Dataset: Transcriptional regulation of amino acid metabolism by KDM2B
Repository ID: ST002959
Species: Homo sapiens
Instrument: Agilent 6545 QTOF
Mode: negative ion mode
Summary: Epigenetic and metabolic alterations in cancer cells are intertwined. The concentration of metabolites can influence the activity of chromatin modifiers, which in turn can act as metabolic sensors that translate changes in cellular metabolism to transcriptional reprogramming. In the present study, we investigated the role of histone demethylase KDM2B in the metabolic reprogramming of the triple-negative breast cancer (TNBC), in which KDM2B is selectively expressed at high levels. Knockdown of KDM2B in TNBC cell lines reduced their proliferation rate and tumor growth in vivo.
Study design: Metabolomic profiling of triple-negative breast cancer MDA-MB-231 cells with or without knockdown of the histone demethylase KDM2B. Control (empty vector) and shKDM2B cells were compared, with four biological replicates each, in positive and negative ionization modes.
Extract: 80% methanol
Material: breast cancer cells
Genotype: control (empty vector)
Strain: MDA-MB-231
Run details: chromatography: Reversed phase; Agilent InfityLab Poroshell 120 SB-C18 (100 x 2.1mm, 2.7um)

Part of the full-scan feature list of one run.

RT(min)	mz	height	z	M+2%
18.64	397.012	3.9e4	-	-
18.65	274.061	3.6e5	-	-
18.65	116.999	3.4e5	-	-
18.65	245.066	2.8e5	-	-
18.65	145.028	2.0e5	-	-
18.65	172.027	1.4e5	-	-
18.65	129.020	1.2e5	-	-
18.65	292.031	9.7e4	-	-
18.66	265.033	2.7e5	-	-
18.66	318.068	2.2e5	-	-
18.66	165.037	1.5e5	-	-
18.66	294.064	1.3e5	-	-
18.66	335.073	1.2e5	-	-
18.66	288.077	9.9e4	-	-
18.66	317.007	7.5e4	-	-
18.66	337.029	6.8e4	-	-
18.66	107.012	3.9e4	-	-
18.67	333.080	1.5e5	-	-
18.67	248.581	4.3e4	-	-
18.67	137.005	4.2e4	-	-
18.68	144.032	1.4e5	-	-
18.68	162.042	1.0e5	-	-
18.69	164.041	9.2e4	-	-
18.69	296.617	4.9e4	-	-
18.69	229.057	4.8e4	-	-
18.69	302.050	4.7e4	-	-
18.69	98.948	3.8e4	-	-
18.71	133.011	1.8e5	-	-
18.71	187.042	1.7e5	-	-
18.71	285.001	7.8e4	-	-
18.71	347.053	4.6e4	-	-
18.72	202.019	3.3e5	-	-
18.72	206.016	2.2e5	-	-
18.72	192.033	2.0e5	-	-
18.72	334.076	1.9e5	-	-
18.72	349.055	1.1e5	-	-
18.72	295.060	9.9e4	-	-
18.72	293.069	7.4e4	-	-
18.73	250.057	3.2e5	-	-
18.73	157.015	2.4e5	-	-
18.73	345.061	7.3e4	-	-
18.73	174.828	4.0e4	-	-
18.73	372.053	3.9e4	-	-
18.74	118.035	2.5e5	-	-
18.74	281.045	1.9e5	-	-
18.74	207.017	1.7e5	-	-
18.74	346.056	9.9e4	-	-
18.74	141.993	6.6e4	-	-
18.74	363.072	5.8e4	-	-
18.75	251.054	2.5e5	-	-
18.75	193.030	1.9e5	-	-
18.75	207.046	1.6e5	-	-
18.75	168.835	1.4e5	-	-
18.75	364.068	7.4e4	-	-
18.75	415.065	4.6e4	-	-
18.76	173.027	2.6e5	-	-
18.76	148.027	2.0e5	-	-
18.76	172.829	9.6e4	-	-
18.77	170.832	1.9e5	-	-
18.77	348.059	6.8e4	-	-
18.77	330.049	6.4e4	-	-
18.77	135.009	4.0e4	-	-
18.79	132.013	1.1e5	-	-
18.79	194.029	9.2e4	-	-
18.79	215.042	7.6e4	-	-
18.79	351.048	6.9e4	-	-
18.79	344.064	4.0e4	-	-
18.80	142.990	1.0e5	-	-
18.80	222.024	9.2e4	-	-
18.80	360.072	4.4e4	-	-
18.81	237.038	3.4e5	-	-
18.81	140.993	3.2e5	-	-
18.81	238.036	6.0e4	-	-
18.82	280.048	2.7e5	-	-
18.82	139.996	1.6e5	-	-
18.82	103.023	1.3e5	-	-
18.82	303.056	1.0e5	-	-
18.82	251.969	8.8e4	2	-
18.82	252.993	5.0e4	-	-
18.82	371.057	4.6e4	-	-
18.85	149.023	2.4e5	-	-
18.85	350.052	1.4e5	-	-
18.85	279.053	1.4e5	-	-
18.85	110.984	5.0e4	-	-
18.85	416.060	4.2e4	-	-
18.85	357.041	4.1e4	-	-
18.85	358.038	4.0e4	-	-
18.85	178.017	3.1e5	-	-
18.85	332.041	1.3e5	-	-
18.85	402.044	5.0e4	-	-
18.87	195.026	1.0e5	-	-
18.89	259.049	1.5e5	-	-
18.89	238.996	5.4e4	-	-
18.90	231.931	1.1e5	-	-
18.90	287.038	5.1e4	-	-
18.90	212.997	3.9e4	-	-
18.91	331.045	1.2e5	-	-
18.91	401.049	4.7e4	-	-
18.92	288.034	7.5e4	-	-
18.93	134.864	4.5e4	-	-
18.96	196.985	6.0e4	-	-
18.98	163.039	6.7e4	-	-
18.98	591.965	4.3e4	-	-
18.99	293.045	7.4e4	-	-
19.01	132.867	7.4e4	-	-
19.01	170.990	6.4e4	-	-
19.02	292.049	1.1e5	-	-
19.02	524.929	4.8e4	1	-
19.04	590.927	6.1e4	-	-
19.06	180.899	5.2e4	-	-
19.07	547.956	4.7e4	-	-
19.08	207.029	7.3e4	-	-
19.09	222.984	6.3e4	-	-
19.11	206.033	5.5e4	-	-
19.22	103.023	5.8e4	-	-
19.22	426.022	1.4e5	-	-
19.22	164.926	8.2e4	-	-
19.34	403.555	6.2e4	1	-
19.38	402.994	7.0e4	-	-
19.39	383.052	4.7e4	1	-
19.42	202.038	4.1e4	-	-
19.43	138.984	4.3e4	-	-
19.47	382.550	1.6e5	-	-
19.48	234.026	1.0e5	-	-
19.48	189.018	5.9e4	-	-
19.48	188.022	5.0e4	-	-
19.48	604.905	4.3e4	-	-
19.51	233.030	4.0e4	-	-
19.51	442.018	6.8e4	-	-
19.51	581.931	4.7e4	-	-
19.51	221.946	4.1e4	-	-
19.60	209.028	4.4e4	-	-
19.62	235.022	8.0e4	-	-
19.79	567.915	1.6e5	1	-
19.81	119.014	3.9e4	-	-
19.84	163.041	1.1e5	-	-
19.85	165.020	1.3e5	-	-
19.87	189.018	4.3e4	-	-
19.90	98.954	1.3e5	-	-
19.93	289.058	9.7e4	-	-
20.07	521.984	1.1e5	-	-
20.19	135.009	4.2e4	-	-
20.52	174.008	6.9e4	-	-
20.60	174.045	6.3e4	-	-
21.01	174.045	7.7e4	-	-
21.08	173.025	3.8e4	-	-
21.29	174.045	7.1e4	-	-
21.37	174.045	7.0e4	-	-
21.40	147.010	1.2e5	-	-
21.41	174.008	7.1e4	-	-
21.56	146.937	1.2e5	-	-
21.63	174.008	6.4e4	-	-
21.80	147.010	1.1e5	-	-
21.85	146.937	1.2e5	-	-
21.85	231.931	6.0e4	-	-
21.91	146.937	1.1e5	-	-
21.97	163.041	5.2e4	-	-
22.03	174.008	6.2e4	-	-
22.04	207.931	1.1e5	-	-
22.07	147.010	1.1e5	-	-
22.25	163.041	4.5e4	-	-
22.36	174.008	6.4e4	-	-
22.44	146.937	1.1e5	-	-
22.60	165.020	6.5e4	-	-
22.63	164.926	6.5e4	-	-
22.82	165.020	6.5e4	-	-
22.97	147.010	1.1e5	-	-
23.33	147.010	1.1e5	-	-
23.49	165.020	6.1e4	-	-
23.58	164.926	7.1e4	-	-
23.95	174.045	7.4e4	-	-
24.19	165.020	6.2e4	-	-
24.72	164.926	7.2e4	-	-
25.02	146.937	9.7e4	-	-
25.89	174.008	6.1e4	-	-
26.04	151.021	3.8e4	-	-
26.41	116.927	2.7e5	-	-
26.41	115.919	6.5e4	-	-
26.50	117.018	9.8e4	-	-
26.51	174.008	6.0e4	-	-
26.85	174.008	6.1e4	-	-
27.08	174.045	6.6e4	-	-
27.31	174.045	6.6e4	-	-
28.22	190.928	1.3e5	-	-
28.24	174.008	6.2e4	-	-
28.29	174.045	7.4e4	-	-
29.27	151.021	3.7e4	-	-
29.48	190.928	1.3e5	-	-
29.57	190.997	1.2e5	-	-
29.59	174.045	7.0e4	-	-
29.79	190.928	1.3e5	-	-
